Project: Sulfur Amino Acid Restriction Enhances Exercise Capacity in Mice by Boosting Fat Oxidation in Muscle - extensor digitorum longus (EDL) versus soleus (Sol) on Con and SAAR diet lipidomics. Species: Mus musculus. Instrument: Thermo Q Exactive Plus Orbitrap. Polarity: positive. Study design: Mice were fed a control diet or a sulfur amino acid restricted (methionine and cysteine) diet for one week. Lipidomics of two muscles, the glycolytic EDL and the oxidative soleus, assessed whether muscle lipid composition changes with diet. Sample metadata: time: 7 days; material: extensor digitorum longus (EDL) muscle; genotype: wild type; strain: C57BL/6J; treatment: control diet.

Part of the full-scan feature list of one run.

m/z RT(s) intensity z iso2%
938.767 994 5.2e5 1 -
768.651 994 5.0e5 1 -
714.604 994 3.2e5 - -
800.699 994 3.1e5 - -
856.680 994 2.3e5 - -
708.650 994 2.0e5 - -
807.476 996 1.7e6 1 -
680.704 996 1.6e6 1 -
603.536 996 1.4e6 1 -
730.353 996 1.2e6 1 -
666.688 996 9.9e5 1 -
694.719 996 8.1e5 1 -
722.630 996 6.3e5 1 -
668.562 996 4.6e5 1 -
692.704 996 4.3e5 - -
624.641 996 3.2e5 - -
958.735 996 3.1e5 1 -
808.667 996 2.1e5 - -
639.660 996 2.0e5 - -
734.630 997 7.9e5 1 -
702.569 997 7.8e5 1 -
848.698 997 7.2e5 1 -
600.557 997 5.9e5 1 -
708.613 997 5.7e5 1 -
608.598 997 3.6e5 - -
710.715 997 2.2e5 - -
565.520 997 2.2e5 - -
947.912 998 1.3e6 1 20
667.528 998 1.2e6 1 -
744.651 998 1.2e6 1 -
341.305 998 1.0e6 1 -
644.562 998 8.5e5 1 -
645.546 998 5.6e5 1 -
690.604 998 5.4e5 1 -
680.583 998 3.4e5 1 -
784.623 998 2.4e5 - -
657.507 998 2.3e5 - -
670.578 998 2.0e5 - -
712.588 1000 5.1e5 1 -
839.697 1000 3.8e5 - -
850.654 1000 2.4e5 - -
818.719 1001 1.8e6 1 -
508.546 1001 1.8e6 1 -
911.803 1001 6.6e5 1 -
264.268 1001 5.1e5 - -
964.782 1001 4.7e5 1 -
632.635 1001 4.2e5 - -
595.651 1001 3.6e5 - -
650.646 1001 3.4e5 - -
857.755 1001 3.3e5 1 -
776.785 1001 2.0e5 - -
790.656 1003 1.1e6 1 -
806.622 1003 8.3e5 1 -
896.690 1003 7.5e5 1 -
809.586 1003 6.7e5 1 -
719.517 1003 6.1e5 1 -
866.662 1003 5.3e5 1 -
986.766 1003 3.1e5 1 -
882.674 1003 2.9e5 1 -
462.431 1003 2.4e5 - -
387.289 1003 2.3e5 - -
567.478 1003 2.2e5 - -
772.274 1003 2.2e5 - -
646.578 1003 2.1e5 - -
853.693 1004 6.5e5 - -
626.572 1004 6.0e5 1 -
838.713 1004 5.8e5 1 -
910.706 1004 4.2e5 1 -
984.907 1004 4.1e5 1 -
668.655 1004 2.9e5 - -
926.700 1004 2.4e5 - -
688.588 1005 2.0e6 1 -
829.716 1005 1.4e6 - -
820.637 1005 4.6e5 1 -
734.812 1005 3.7e5 1 -
962.323 1007 5.8e5 1 64
894.740 1007 5.5e5 1 -
634.614 1007 4.9e5 1 -
944.756 1007 4.5e5 1 -
971.287 1007 4.2e5 1 75
947.287 1007 2.9e5 1 61
640.552 1007 2.7e5 - -
642.510 1007 2.6e5 - -
935.292 1007 2.1e5 - -
985.302 1007 2.0e5 - -
842.708 1008 1.3e6 1 16
760.646 1008 7.7e5 1 -
802.633 1008 6.2e5 1 -
468.112 1008 6.2e5 - -
864.691 1008 5.4e5 1 -
934.735 1008 5.2e5 - -
784.314 1008 4.6e5 - -
706.598 1008 4.1e5 - -
470.109 1008 3.9e5 - -
786.311 1008 2.2e5 - -
874.714 1010 1.4e6 1 -
748.646 1010 8.2e5 1 -
824.698 1010 7.4e5 1 -
689.203 1010 3.4e5 - -
730.268 1010 2.5e5 - -
479.281 1011 1.6e6 1 -
641.304 1011 8.0e5 - -
828.649 1011 5.7e5 1 -
683.523 1011 2.3e5 - -
920.756 1012 1.2e6 1 -
714.687 1012 6.9e5 1 -
706.743 1012 6.3e5 1 -
784.765 1012 6.0e5 1 -
740.640 1012 4.7e5 1 -
529.462 1012 4.4e5 - -
697.661 1012 3.7e5 1 -
798.782 1012 3.3e5 1 -
974.949 1012 2.8e5 1 -
669.544 1012 2.6e5 - -
360.324 1012 2.6e5 - -
778.656 1012 2.4e5 - -
540.536 1012 2.2e5 - -
776.823 1012 2.2e5 - -
652.661 1012 2.0e5 - -
836.696 1014 1.5e6 1 -
960.751 1014 6.6e5 1 -
255.211 1014 5.5e5 - -
894.697 1014 3.5e5 1 -
739.413 1014 3.0e5 - -
555.535 1014 2.7e5 - -
892.677 1014 2.2e5 - -
604.603 1015 1.8e6 1 -
709.718 1015 4.4e5 - -
644.596 1015 4.2e5 1 -
896.711 1015 3.4e5 1 53
721.718 1017 6.2e5 1 -
642.604 1017 3.2e5 1 -
670.612 1018 9.6e5 1 -
341.305 1018 7.6e5 1 -
619.528 1018 7.4e5 1 -
666.568 1018 7.0e5 1 -
696.651 1018 6.3e5 - -
535.546 1018 6.3e5 1 -
746.609 1018 5.2e5 1 -
747.734 1018 4.9e5 1 -
690.567 1018 4.4e5 1 -
749.751 1018 3.7e5 - -
597.546 1018 3.1e5 - -
855.670 1018 2.3e5 - -
988.782 1018 2.1e5 - -
858.695 1019 1.8e6 1 17
313.274 1019 1.7e6 1 -
548.504 1019 1.7e6 1 -
766.656 1019 1.2e6 1 -
826.714 1019 1.1e6 1 18
735.734 1019 8.6e5 1 -
808.703 1019 3.5e5 1 -
698.631 1019 2.5e5 - -
849.699 1019 2.4e5 - -
804.670 1019 2.2e5 - -
266.284 1019 2.0e5 - -
475.415 1019 2.0e5 - -
581.551 1021 7.6e5 1 -
684.613 1021 5.9e5 - -
552.572 1021 4.5e5 1 -
596.562 1021 3.8e5 - -
563.540 1021 2.6e5 - -
848.734 1021 2.0e5 - -
786.661 1022 5.3e5 1 -
774.662 1022 5.1e5 1 -
722.666 1022 3.1e5 - -
982.808 1022 2.9e5 1 -
732.614 1022 2.5e5 - -
645.544 1024 4.1e5 1 -
843.732 1025 5.2e5 1 -
763.470 1025 4.7e5 1 -
724.646 1026 1.3e6 1 14
856.724 1026 1.1e6 1 17
792.671 1026 1.1e6 1 -
710.629 1026 1.0e6 1 -
946.772 1026 9.9e5 1 -
881.685 1026 7.8e5 1 -
605.551 1026 5.3e5 1 -
682.599 1026 4.4e5 - -
659.523 1026 3.6e5 1 -
738.663 1026 3.4e5 1 -
878.706 1026 3.0e5 1 -
946.806 1026 2.8e5 1 -
838.714 1026 2.7e5 1 -
614.495 1026 2.7e5 1 -
339.289 1026 2.6e5 - -
692.583 1028 1.1e6 1 -
501.431 1028 1.0e6 1 -
670.578 1028 9.7e5 1 -
958.808 1028 9.5e5 1 -
690.604 1028 5.4e5 1 -
549.561 1028 5.0e5 1 -
624.629 1028 2.4e5 - -
549.489 1028 2.0e5 - -
381.300 1028 2.0e5 - -
532.412 1029 7.0e5 - -
566.587 1029 4.5e5 1 -
592.510 1029 2.5e5 1 -
668.655 1029 2.4e5 - -
846.696 1031 6.4e5 1 -
